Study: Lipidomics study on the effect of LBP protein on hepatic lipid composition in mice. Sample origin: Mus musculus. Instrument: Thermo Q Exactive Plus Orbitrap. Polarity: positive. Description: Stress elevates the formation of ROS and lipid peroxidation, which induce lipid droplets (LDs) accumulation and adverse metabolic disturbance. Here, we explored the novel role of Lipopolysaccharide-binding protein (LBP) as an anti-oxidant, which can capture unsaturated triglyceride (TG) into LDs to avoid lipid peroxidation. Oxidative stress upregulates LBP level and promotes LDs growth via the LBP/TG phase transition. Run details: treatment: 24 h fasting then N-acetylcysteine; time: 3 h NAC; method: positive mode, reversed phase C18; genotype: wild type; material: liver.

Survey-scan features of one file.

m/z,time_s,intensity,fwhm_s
535.378,782,1.2e6,8
690.602,782,1.2e6,8
467.315,782,1.1e6,6
509.361,782,1.0e6,5
716.640,782,7.9e5,9
455.314,782,7.9e5,6
209.417,782,7.8e5,9
666.602,783,1.5e7,8
605.549,783,2.2e6,9
341.304,783,2.2e6,12
399.252,783,1.0e6,6
631.565,783,1.0e6,12
645.542,785,9.4e6,7
671.559,785,2.9e6,9
339.288,785,2.4e6,6
661.515,785,2.1e6,7
1460.231,785,1.6e6,8
367.320,785,1.0e6,9
687.532,785,7.5e5,8
694.597,786,1.5e7,7
828.688,786,3.4e6,7
1268.091,786,1.2e6,5
790.663,786,8.7e5,5
722.628,787,4.6e6,7
699.552,787,2.4e6,7
905.667,787,1.1e6,15
720.613,789,6.8e6,7
902.742,789,3.2e6,25
748.644,789,3.0e6,7
725.568,789,1.6e6,7
907.698,789,1.6e6,8
874.721,789,9.1e5,5
933.713,790,2.7e6,6
909.710,790,1.1e6,13
986.836,790,8.9e5,13
928.758,791,4.7e6,18
956.789,791,2.4e6,14
580.602,791,1.2e6,6
949.686,791,9.0e5,6
638.607,791,7.9e5,6
955.772,791,7.8e5,18
910.688,793,1.0e6,8
1012.853,793,8.3e5,13
870.692,794,4.8e6,8
692.618,794,2.4e6,8
786.637,794,9.5e5,9
693.689,795,8.4e6,6
692.665,795,7.6e6,8
721.717,795,6.2e6,6
612.607,795,5.3e6,6
686.584,795,3.8e6,8
264.268,795,3.3e6,9
773.653,795,3.1e6,6
282.278,795,1.3e6,14
600.607,795,9.5e5,8
978.773,795,8.8e5,14
654.638,796,7.1e6,5
706.681,796,4.6e6,8
764.572,796,2.1e6,31
707.704,796,9.8e5,5
732.612,796,9.7e5,6
1270.232,798,7.2e6,6
952.758,798,1.4e6,14
758.628,798,8.8e5,15
1292.215,799,8.1e6,8
695.700,799,3.6e6,6
586.591,799,2.0e6,6
802.629,799,1.2e6,6
709.717,800,9.5e6,6
1266.199,800,9.0e6,5
1244.217,800,5.8e6,5
666.651,800,3.4e6,6
667.671,800,2.3e6,6
680.665,800,1.8e6,6
660.569,800,1.7e6,5
940.794,800,1.6e6,13
852.645,800,1.2e6,5
877.727,800,1.0e6,31
912.765,801,2.3e6,21
674.644,801,1.2e6,6
1456.282,801,1.0e6,5
834.679,803,1.3e7,5
794.685,803,8.5e6,6
696.627,803,2.7e6,5
724.660,803,1.2e6,6
857.752,803,9.1e5,6
850.652,803,8.6e5,6
860.675,804,3.8e6,7
933.268,804,3.6e6,7
684.649,804,1.9e6,7
948.284,804,1.4e6,7
947.284,804,1.4e6,7
888.705,804,1.2e6,7
865.630,804,1.0e6,7
937.282,804,9.5e5,8
817.713,805,8.3e6,7
936.706,805,1.4e6,5
988.763,807,1.9e6,8
626.590,807,1.0e6,7
758.569,811,1.1e7,5
782.568,811,8.9e6,5
810.599,811,8.4e6,5
786.599,811,8.4e6,5
768.552,811,7.6e6,5
874.784,811,6.2e6,5
806.568,811,5.3e6,5
760.582,811,5.0e6,5
764.521,811,4.8e6,5
876.798,811,4.6e6,9
634.541,811,4.5e6,6
636.555,811,4.5e6,5
900.799,811,4.1e6,5
872.769,811,3.6e6,5
792.552,811,3.2e6,5
898.784,811,3.0e6,8
744.552,811,2.7e6,5
902.815,811,2.7e6,5
808.581,811,2.5e6,5
834.598,811,2.5e6,5
896.767,811,1.8e6,5
848.768,811,1.6e6,5
861.738,811,1.5e6,12
862.744,811,1.5e6,6
734.569,811,1.4e6,5
765.576,811,1.3e6,78
850.782,811,1.3e6,18
611.543,811,1.1e6,10
684.555,811,1.1e6,4
627.535,811,9.8e5,5
832.582,811,9.3e5,4
780.551,811,7.8e5,5
851.696,812,3.0e6,6
713.568,812,2.1e6,5
884.733,812,1.7e6,13
639.495,812,1.1e6,14
708.613,813,9.5e6,6
682.597,813,2.4e6,5
680.479,813,1.6e6,18
880.754,813,1.3e6,8
210.133,813,9.0e5,9
739.583,813,8.7e5,16
227.179,814,8.9e6,6
734.628,814,5.0e6,11
214.172,814,4.5e6,6
270.211,814,3.6e6,9
241.195,814,2.7e6,6
654.602,814,1.7e6,5
254.203,814,1.6e6,8
200.151,814,1.6e6,8
547.448,814,1.6e6,5
541.460,814,1.5e6,9
907.775,814,1.4e6,26
744.612,814,1.4e6,5
391.283,814,1.1e6,18
758.628,814,8.2e5,14
339.289,814,7.6e5,14
768.670,814,7.6e5,13
793.685,816,5.8e6,6
523.450,816,5.1e6,5
267.211,816,4.9e6,6
659.559,816,3.8e6,6
524.456,816,3.1e6,8
569.455,816,3.1e6,6
1071.906,816,2.8e6,6
268.045,816,2.0e6,8
270.415,816,1.8e6,8
805.683,816,1.6e6,9
617.511,816,1.4e6,6
537.444,816,1.3e6,9
268.942,816,1.0e6,10
285.221,816,1.0e6,16
215.179,816,1.0e6,8
926.742,816,8.6e5,16
857.710,816,7.9e5,12
226.171,816,7.8e5,8
283.205,816,7.8e5,15
672.626,817,8.3e6,6
641.511,817,1.7e6,14
615.496,817,1.4e6,13
551.481,817,1.2e6,8
643.527,817,9.8e5,14
867.702,817,8.8e5,37
650.644,818,8.1e6,7
778.653,818,1.6e6,9
760.644,819,1.4e7,7
694.597,819,7.0e6,5
765.601,819,4.0e6,5
804.681,819,2.8e6,10
936.763,819,2.3e6,18
952.757,819,1.7e6,18
908.731,819,1.1e6,8
700.623,819,1.1e6,5
957.713,819,1.0e6,12
705.579,819,9.0e5,5
722.626,819,8.9e5,5
942.723,819,8.9e5,17
959.729,819,8.6e5,17
1028.786,819,7.9e5,7
658.610,821,6.6e6,7
910.750,821,5.5e6,7
